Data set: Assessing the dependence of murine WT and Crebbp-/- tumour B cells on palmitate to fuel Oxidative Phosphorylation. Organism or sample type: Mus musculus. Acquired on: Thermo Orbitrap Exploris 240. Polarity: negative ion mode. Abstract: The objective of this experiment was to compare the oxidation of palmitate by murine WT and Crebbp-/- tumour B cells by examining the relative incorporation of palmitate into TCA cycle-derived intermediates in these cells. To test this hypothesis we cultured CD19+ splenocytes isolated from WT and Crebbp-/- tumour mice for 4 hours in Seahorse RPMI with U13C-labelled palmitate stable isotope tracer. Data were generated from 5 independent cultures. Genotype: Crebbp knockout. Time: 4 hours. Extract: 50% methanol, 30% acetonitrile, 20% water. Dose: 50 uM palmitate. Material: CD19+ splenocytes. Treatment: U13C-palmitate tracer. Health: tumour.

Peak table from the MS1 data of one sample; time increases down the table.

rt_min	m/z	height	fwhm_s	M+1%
5.92	224.763	5.6e4	14	-
5.92	267.962	4.6e4	12	-
5.94	140.919	2.2e5	16	-
5.94	290.029	6.9e4	80	-
5.94	122.968	4.6e4	80	-
5.95	461.129	9.0e4	17	-
5.95	256.879	5.7e4	13	-
5.97	151.061	1.6e5	12	-
5.97	333.012	6.0e4	12	-
5.99	165.058	9.9e4	38	-
5.99	269.962	5.8e4	15	-
5.99	230.987	4.5e4	9	-
6.00	74.025	1.0e5	7	-
6.02	632.256	1.1e5	82	-
6.03	288.021	1.9e5	9	-
6.03	325.144	1.3e5	11	19
6.03	334.991	4.3e4	23	-
6.05	165.019	3.3e5	78	-
6.05	303.100	6.4e4	8	-
6.05	118.069	6.4e4	10	-
6.05	166.050	6.2e4	28	-
6.05	166.051	4.7e4	17	-
6.06	254.015	2.8e5	44	-
6.06	183.082	2.5e5	4	-
6.06	444.199	1.1e5	6	-
6.06	117.066	7.3e4	10	-
6.06	236.005	7.2e4	15	-
6.06	90.971	6.2e4	60	-
6.06	194.940	5.9e4	73	-
6.06	292.891	5.1e4	9	-
6.06	370.868	4.9e4	6	-
6.08	251.101	4.4e4	11	-
6.09	343.092	5.4e4	8	-
6.14	224.013	2.8e5	7	-
6.14	226.010	6.1e4	6	-
6.14	435.101	4.8e4	7	-
6.16	74.962	4.0e4	12	-
6.16	227.057	3.9e4	10	-
6.17	523.996	4.1e4	9	-
6.20	171.832	9.9e4	5	-
6.20	189.040	5.1e4	22	-
6.20	137.987	4.3e4	47	-
6.22	191.020	7.2e5	79	-
6.22	197.808	5.3e5	4	-
6.22	134.895	4.1e5	20	-
6.22	195.811	3.7e5	4	-
6.22	199.805	2.9e5	4	-
6.22	167.837	2.8e5	14	-
6.22	136.892	1.3e5	18	-
6.22	228.009	9.6e4	14	-
6.22	256.059	7.4e4	18	-
6.22	311.114	7.4e4	19	-
6.22	230.078	7.1e4	12	-
6.22	244.119	7.1e4	12	-
6.22	168.836	5.6e4	15	-
6.22	189.077	5.1e4	23	-
6.22	135.895	4.8e4	17	-
6.23	208.986	5.3e5	17	8
6.23	226.012	2.7e5	16	-
6.23	147.030	2.7e5	42	-
6.23	294.993	2.2e5	16	-
6.23	173.009	2.1e5	16	-
6.23	300.039	2.0e5	75	-
6.23	187.098	1.9e5	6	-
6.23	243.087	1.0e5	26	-
6.23	308.057	6.4e4	41	-
6.23	329.124	5.3e4	23	-
6.23	542.007	5.0e4	9	-
6.23	388.877	4.9e4	7	-
6.23	172.830	4.9e4	13	-
6.23	179.035	4.5e4	41	-
6.23	173.829	4.4e4	9	-
6.25	169.834	2.2e5	15	-
6.25	215.056	1.5e5	22	-
6.25	184.062	1.4e5	148	-
6.25	310.130	1.4e5	26	-
6.25	668.233	1.1e5	15	24
6.25	132.954	1.0e5	11	-
6.25	189.004	7.8e4	8	-
6.25	209.030	6.8e4	46	-
6.25	422.159	5.9e4	13	-
6.25	181.062	4.3e4	59	-
6.25	161.009	4.0e4	4	-
6.26	417.180	5.8e5	13	23
6.26	457.145	4.7e5	18	14
6.26	140.072	1.3e5	105	-
6.26	133.051	9.8e4	13	-
6.26	171.832	8.3e4	6	-
6.26	421.930	7.5e4	16	-
6.26	270.898	7.2e4	8	-
6.26	726.192	6.0e4	15	-
6.26	216.088	5.6e4	11	-
6.26	164.035	5.1e4	54	-
6.26	244.023	5.0e4	11	-
6.26	208.929	4.6e4	8	-
6.26	152.884	4.3e4	14	-
6.26	312.145	3.9e4	15	-
6.26	326.125	3.9e4	13	-
6.26	296.114	3.9e4	15	-
6.28	130.957	2.5e5	9	-
